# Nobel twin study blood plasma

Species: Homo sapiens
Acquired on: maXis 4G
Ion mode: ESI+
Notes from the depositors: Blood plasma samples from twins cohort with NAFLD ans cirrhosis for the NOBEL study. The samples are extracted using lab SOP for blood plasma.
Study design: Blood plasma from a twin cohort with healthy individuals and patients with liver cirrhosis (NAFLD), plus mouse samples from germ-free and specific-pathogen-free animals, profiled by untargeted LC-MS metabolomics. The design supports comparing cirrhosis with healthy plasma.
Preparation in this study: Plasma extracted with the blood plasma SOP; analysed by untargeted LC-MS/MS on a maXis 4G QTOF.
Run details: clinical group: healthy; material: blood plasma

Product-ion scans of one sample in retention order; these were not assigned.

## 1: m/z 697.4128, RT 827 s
697.4141:20 184.0731:100 124.9997:10

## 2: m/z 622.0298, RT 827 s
622.0264:100 620.4158:12 619.4044:17 558.0168:8 540.0012:13 477.9902:7 369.3497:9 329.9573:9 274.9283:10 246.9200:7 245.9345:9 184.0738:13 170.1093:8 169.0833:7

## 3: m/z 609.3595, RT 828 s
609.3600:100 607.6017:3 566.6034:3 566.5634:3 565.5662:7 380.1846:2 340.3597:3 327.3392:3 327.1121:2 310.3089:8 285.2765:2 282.2769:5 266.2867:3 199.0540:3

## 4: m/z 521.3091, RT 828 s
521.3085:100 519.3263:3 457.3252:3 330.9045:3 299.0627:3 288.8398:3 234.1226:3 227.0461:3 199.0024:3 196.9766:3 184.0764:13 184.0387:3 181.0153:3 141.0928:3

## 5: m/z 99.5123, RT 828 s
98.0068:14 97.1345:10 97.0097:100 93.0019:20 89.0017:20 88.0043:80 78.9985:9 77.9294:9

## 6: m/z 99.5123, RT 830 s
98.0075:21 97.9868:8 97.0107:100 89.0020:8 88.0052:52 79.9971:14

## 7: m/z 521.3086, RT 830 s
521.3104:100 473.4431:3 301.0690:4 299.0629:9 265.2682:9 264.2692:14 236.2367:7 216.1567:3 184.0732:4 170.0591:4 125.0935:3 123.0887:3 121.1018:3 116.0826:3

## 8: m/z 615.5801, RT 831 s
615.5827:100 613.3683:3 613.3293:5 612.5529:3 577.2963:3 521.2140:7 517.3495:3 395.2565:3 369.1916:3 333.0691:5 299.0240:5 278.1384:3 196.0637:3 123.0419:4

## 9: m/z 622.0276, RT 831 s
622.0319:100 620.3120:7 619.4879:7 619.3911:11 521.2261:11 354.3716:9 335.0712:9 333.0680:9 317.0557:12 315.0579:7 249.9500:6 246.9858:8 215.0258:6 153.0522:8

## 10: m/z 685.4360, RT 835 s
685.4352:100 683.5405:7 683.3295:5 682.4551:9 682.3990:5 381.3981:5 369.3548:27 327.0771:5 322.1656:5 253.0450:5 184.0740:11 147.1115:7 111.0818:5 83.0887:5

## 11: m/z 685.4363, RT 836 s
685.4371:100 683.5406:3 683.4867:3 683.4235:2 647.0683:2 428.2121:2 385.1433:3 381.3920:2 369.3539:9 335.1936:2 190.1593:2 184.0771:6 86.0983:3 83.0877:4

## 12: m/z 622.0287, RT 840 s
622.0305:100 620.4111:26 620.3598:9 619.4515:8 619.4011:17 558.0095:7 477.9835:8 455.9859:8 393.9641:15 245.9382:9 227.9242:8 212.9192:7 177.8684:7 156.0696:7

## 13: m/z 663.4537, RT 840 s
663.4476:71 661.4561:13 607.3965:36 551.3286:41 496.2747:27 495.2678:100 441.2114:13 441.1592:10 440.2110:23 439.2044:39 383.1403:38 328.0780:8 327.0760:44 165.0908:15

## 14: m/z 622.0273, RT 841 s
622.0327:100 619.4006:14 619.3243:5 600.6202:5 558.0197:5 540.0073:9 393.9815:7 353.1912:6 342.1803:5 333.2311:5 250.9232:6 247.9326:12 123.0425:12 104.1069:8

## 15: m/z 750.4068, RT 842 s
746.5769:5 713.3870:5 712.3846:11 711.3798:39 710.3840:47 709.3791:100 694.3474:7 693.3487:13 609.5322:5 471.1495:5 385.2751:6 364.2610:6 184.0736:72 86.0965:6

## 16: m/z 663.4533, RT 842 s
663.4500:100 661.6417:17 661.4455:22 608.4041:36 607.3862:41 602.5967:15 496.2658:25 495.2676:82 440.2043:27 439.2039:58 383.1391:30 327.0738:38 249.0759:15 165.0940:26

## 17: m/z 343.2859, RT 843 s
341.1564:11 324.1596:10 303.1012:10 284.8134:10 265.2758:15 264.2698:100 255.1197:11 185.0805:11 184.0724:91 138.0657:9 133.0988:9 123.0400:13 122.0372:12 111.1163:18

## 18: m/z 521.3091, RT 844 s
521.3100:100 519.3978:4 519.2737:3 518.3976:4 449.1747:4 329.1558:4 299.0630:4 295.3062:3 253.2157:3 225.0534:6 223.0766:3 184.0724:4 181.0137:3 97.0266:4

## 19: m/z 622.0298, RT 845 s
622.0289:100 620.4016:12 619.3970:13 619.3419:7 602.5823:8 540.0139:10 442.3019:7 393.9665:6 373.9576:7 291.1171:8 237.2362:6 227.9209:6 224.2468:6 184.0702:6

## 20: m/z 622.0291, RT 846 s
622.0256:100 620.3180:11 619.3936:14 540.0163:16 537.4918:8 340.3594:8 331.9485:9 321.1646:7 282.2762:10 271.9372:7 245.9396:9 237.2385:8 236.2380:15 229.9233:7

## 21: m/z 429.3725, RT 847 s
429.3727:100 427.3116:28 427.2155:19 304.9210:9 269.0263:17 205.1236:11 201.1263:9 199.0943:9 191.1073:11 184.9701:10 184.0731:24 166.0986:13 165.0903:75 163.1091:21

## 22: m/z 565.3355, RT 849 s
565.3364:100 521.1851:3 327.3279:3 311.3222:3 310.3125:16 309.3332:3 284.2814:3 283.2862:3 282.2815:17 281.2933:5 271.1485:3 227.0171:2 225.1168:3 184.0740:2

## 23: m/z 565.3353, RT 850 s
565.3356:100 563.2391:2 562.2020:2 533.8096:2 363.2665:2 311.3164:2 310.3136:11 309.3277:5 283.2875:4 282.2782:9 227.0956:3 193.0839:2 125.0721:2 120.1247:2

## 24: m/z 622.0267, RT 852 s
622.0260:100 619.6047:9 619.4088:28 602.5888:27 584.6117:9 540.0020:10 490.2485:8 477.9897:9 393.9792:11 373.9680:8 264.2660:25 263.2592:9 236.2370:39 190.9041:9

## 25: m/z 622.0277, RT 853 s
622.0278:100 619.4084:23 602.5916:13 558.0175:7 539.9986:16 475.9835:8 413.9862:7 332.9305:7 316.0834:9 305.9979:7 267.9424:7 264.2661:15 262.2473:11 236.2321:17

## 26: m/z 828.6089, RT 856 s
826.4830:3 825.5450:2 825.4802:6 811.5983:5 810.5942:8 809.5914:5 808.5894:7 769.4950:2 305.9817:7 185.0768:9 184.0735:100 146.9836:3 124.9996:8

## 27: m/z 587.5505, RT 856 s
587.5500:100 585.2867:8 515.2496:9 263.0336:7 230.8685:8 215.0277:7 198.0822:10 195.1209:9 177.0631:7 139.0347:7 135.0435:7 123.0399:12 121.0659:7 107.0128:8

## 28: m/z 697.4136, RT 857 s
697.4146:53 184.0737:100 166.0621:2 125.0013:8

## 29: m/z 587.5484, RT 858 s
587.5491:100 585.4695:9 585.3153:15 584.3848:17 559.4340:10 457.2473:8 379.2162:10 359.1768:9 352.2982:8 327.1473:8 325.1646:9 239.1001:9 123.0402:17 115.9636:9

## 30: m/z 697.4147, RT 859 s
697.4152:54 447.2327:2 184.0734:100 125.0004:9

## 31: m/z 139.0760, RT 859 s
139.0773:100 116.9719:12 115.9611:4 97.0649:14 79.0182:5 78.9282:8

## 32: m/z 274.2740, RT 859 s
274.2776:100 269.8686:11 257.1034:11 256.2506:9 248.8633:8 234.1932:11 231.1425:14 230.9915:12 214.0370:9 213.2400:4 205.0636:10 190.9008:4 150.0528:11 106.0855:10

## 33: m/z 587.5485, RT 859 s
587.5461:100 585.3019:8 567.0002:7 558.3105:8 399.2970:9 362.2860:7 345.9261:8 287.1492:9 231.1371:9 209.0666:7 199.1501:7 190.1184:8 123.0396:7 101.0717:7

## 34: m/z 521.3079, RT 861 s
521.3081:100 519.3069:7 519.2744:3 499.4181:3 458.9673:4 457.2893:3 351.1750:3 299.0634:3 282.2900:2 185.0740:2 184.0735:11 137.0924:3 124.9995:6 124.0774:3

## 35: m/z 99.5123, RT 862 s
98.0081:28 97.9529:15 97.0091:100 89.0019:13 88.0041:26 83.0839:8

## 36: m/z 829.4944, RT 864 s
829.4944:13 811.6062:3 810.5991:6 809.5973:2 808.5856:3 769.4780:4 645.4879:2 305.9780:2 185.0762:3 184.0733:100 166.0644:2 146.9827:4 124.9989:7 86.0970:6

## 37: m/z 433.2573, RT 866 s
433.2592:100 431.3521:15 393.2711:9 363.1882:11 286.1145:8 236.9810:11 217.0304:10 201.1245:10 184.0715:10 171.0020:8 151.0754:11 93.0754:9 85.1036:8 80.9474:11

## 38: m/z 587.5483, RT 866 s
587.5496:100 585.3282:11 585.2887:30 491.1651:8 381.2383:9 343.1589:8 253.0980:7 225.0445:9 223.0961:11 182.0963:11 177.1629:9 141.0788:8 133.0680:8 80.9455:10

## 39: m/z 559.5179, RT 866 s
559.5195:100 557.6436:9 557.4018:10 557.2845:17 342.7744:7 313.1532:7 285.2286:6 283.0418:9 255.0779:6 209.0876:7 195.1058:7 190.8997:6 165.1310:8 123.0772:8

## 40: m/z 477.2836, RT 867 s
477.2825:100 475.2591:6 475.2126:7 419.2514:9 418.2741:4 364.1674:6 307.2526:4 253.1394:4 209.0822:5 184.0695:4 135.1180:4 123.0812:5 117.9591:10 109.0969:5

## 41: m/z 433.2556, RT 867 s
433.2570:100 431.3628:19 390.2468:10 361.1702:9 359.6880:8 307.1491:9 283.0919:8 276.0662:8 257.0927:9 247.0956:12 240.0906:8 184.0738:18 165.0896:16 125.0036:8

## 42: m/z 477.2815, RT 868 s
477.2813:100 475.4455:6 475.2397:8 464.3605:4 363.1794:5 307.1086:7 267.1154:4 251.0508:3 246.8081:5 243.2436:4 237.1455:4 179.1064:3 175.0453:4 111.1168:5

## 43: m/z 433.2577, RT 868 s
433.2536:100 431.1883:13 391.3918:7 391.3490:7 221.1184:6 202.9975:6 195.1053:8 187.0607:6 179.1092:7 178.0881:6 139.1162:7 125.0004:7 113.0579:6 95.0848:8

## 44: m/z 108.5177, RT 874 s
106.0163:93 97.0069:70 88.0047:100

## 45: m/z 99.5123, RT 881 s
98.0074:15 97.0096:100 89.0018:23 88.0040:63 83.9940:2 79.9969:8 78.9989:16

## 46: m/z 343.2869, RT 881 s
267.2679:11 265.2740:17 264.2696:42 262.8712:8 251.0364:9 247.2438:8 217.0415:10 209.8848:10 184.0733:100 180.8662:8 179.1315:10 173.9758:9 133.8725:10 124.9994:13

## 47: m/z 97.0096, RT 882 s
97.0114:66 88.0049:100 83.9942:8 78.9981:17 78.9322:6 78.0026:11

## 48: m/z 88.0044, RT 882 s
88.0039:100 83.9987:15 78.9992:8

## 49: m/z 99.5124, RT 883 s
98.0060:21 97.0097:100 89.0022:14 88.0045:66 83.9972:5 79.9960:4 78.9988:17

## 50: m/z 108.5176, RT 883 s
106.0148:22 98.0139:45 97.9484:4 97.0094:100 96.0058:10 95.9501:4 90.9984:7 89.0036:11 88.0043:44 87.0041:32 84.0020:9 79.9393:4 79.0002:7 77.9996:12

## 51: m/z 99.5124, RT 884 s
98.0071:26 97.0096:100 96.0101:3 93.0026:3 89.0027:11 88.0047:78 83.9977:6 79.9969:3 78.9993:17

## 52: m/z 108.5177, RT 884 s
106.0144:22 99.9491:7 99.0114:14 98.0132:100 97.0093:61 96.0110:52 94.9481:8 90.9466:11 89.0102:12 88.0049:56 87.0051:87 78.9978:14 78.0011:16 76.9994:8

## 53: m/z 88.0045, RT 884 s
88.0069:85 85.0214:7 81.9616:13 77.9986:100 76.0182:20

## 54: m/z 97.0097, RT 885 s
95.0114:7 94.0294:8 94.0120:28 92.0800:11 89.9412:7 89.0004:6 88.0240:8 88.0047:13 87.0049:100 78.9309:5 77.9990:20

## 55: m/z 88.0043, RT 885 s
88.0056:25 85.0234:12 85.0034:15 84.9934:12 80.9433:8 79.0003:40 77.9995:100 76.0021:14

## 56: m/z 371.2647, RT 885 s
371.2650:100 362.7642:23 362.2651:22 343.2059:10 338.9934:10 335.8526:9 280.8319:9 264.2676:28 261.1643:9 258.0412:17 240.0348:20 212.9254:11 180.9523:10 162.9441:17

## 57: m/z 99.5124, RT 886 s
98.0069:21 97.0303:12 97.0096:100 96.0098:44 93.0018:3 89.0020:11 88.0044:66 87.0044:51 84.9933:3 83.9979:3 82.9951:3 79.9977:2 78.9997:23 77.9998:5

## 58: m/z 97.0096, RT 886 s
97.0081:18 95.0114:9 94.0287:7 90.9445:5 88.0218:14 88.0050:7 87.0279:9 87.0048:100 86.0043:4 79.0157:6 77.9988:15

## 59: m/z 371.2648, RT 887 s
371.2633:100 362.2581:17 295.8017:11 283.9828:10 275.1458:12 264.2686:28 235.1360:11 220.9275:10 184.0510:10 180.9571:30 162.9484:24 145.0427:10 136.9289:20 124.0869:29

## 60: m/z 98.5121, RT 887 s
97.0098:30 96.0096:94 89.0023:3 88.0048:18 87.0043:100 86.0084:2 82.9973:4 77.9987:16

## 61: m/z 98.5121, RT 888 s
97.0092:10 96.0350:4 96.0092:80 90.9489:5 88.0046:12 87.0042:100 86.0055:4 85.0220:3 82.9961:3 78.9993:4 77.9983:23

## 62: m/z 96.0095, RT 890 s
96.0068:23 94.0123:21 93.0199:61 88.9521:24 87.9005:19 87.0041:17 86.0049:100

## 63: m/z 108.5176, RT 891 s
105.0142:7 99.9483:2 98.0136:3 96.0094:63 95.0122:4 87.0042:100 86.0068:6 82.9966:5 77.9987:24 77.0003:2

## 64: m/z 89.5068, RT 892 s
88.0047:2 87.0042:100 82.9968:4 77.9987:18

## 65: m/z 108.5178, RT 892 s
105.0149:10 96.0095:75 95.0115:5 87.0044:100 86.0061:10 82.9970:6 77.9991:17

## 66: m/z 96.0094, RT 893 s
94.0139:41 87.0043:100 86.0067:69 85.0082:12 82.9997:10 82.9841:14 77.9987:23 77.0006:8

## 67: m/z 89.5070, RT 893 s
87.0042:100 86.0070:3 82.9969:3 77.9990:17

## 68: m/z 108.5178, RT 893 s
105.0143:7 99.9494:2 96.0093:65 95.0117:3 87.0041:100 86.0065:7 82.9963:6 77.9987:15

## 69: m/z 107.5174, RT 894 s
105.0385:9 104.0177:18 100.0009:7 96.0088:34 95.0111:60 94.0301:10 93.0217:7 89.9417:8 88.9332:31 87.0037:47 86.0057:100 82.9996:7 77.9999:16 77.0003:31

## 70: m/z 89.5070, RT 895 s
87.0042:100 86.0069:3 82.9971:4 77.9989:18

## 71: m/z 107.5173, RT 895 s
106.0100:12 105.0140:27 104.0157:31 97.0285:11 96.0102:63 95.0114:71 90.9029:18 88.9303:17 87.0040:51 86.0428:12 86.0072:100 84.0167:26 77.9994:42 77.0010:29

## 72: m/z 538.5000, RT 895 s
516.4888:20 507.9987:23 507.4987:100 498.4899:76 482.5081:18 480.4844:17 471.1311:17 457.1292:17 440.0607:19 422.6734:17 403.7446:19 377.8026:19 303.8302:21 215.7834:21

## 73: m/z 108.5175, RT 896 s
105.0155:6 96.0096:59 95.0103:2 87.0042:100 86.0059:6 82.9970:8 77.9987:14

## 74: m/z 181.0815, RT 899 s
159.9694:58 141.9588:93 139.9651:10 131.9741:17 130.9654:12 128.9447:6 116.9738:9 115.9771:6 113.9641:63 100.9385:6 97.9688:100 95.9727:14 89.9387:6 84.9595:9

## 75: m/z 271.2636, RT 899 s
271.2642:30 249.9117:36 248.9014:61 247.8725:23 230.8848:40 229.8605:34 210.9684:57 186.9171:23 182.9276:23 168.9490:30 150.9340:63 146.9005:24 90.9034:100 84.9590:61

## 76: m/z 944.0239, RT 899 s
941.4049:60 884.0616:47 853.2615:43 835.8040:61 826.4397:43 821.0200:51 800.0418:42 720.9886:61 502.6973:48 434.8259:51 278.9005:45 260.8941:100 200.8626:41 159.0962:43

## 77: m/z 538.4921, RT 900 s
520.1318:18 519.4782:19 507.5015:86 498.9965:26 498.4914:100 489.7973:43 460.8073:21 447.8016:18 423.8051:18 359.8129:25 307.8102:23 215.7932:21 214.0031:20 108.9736:17
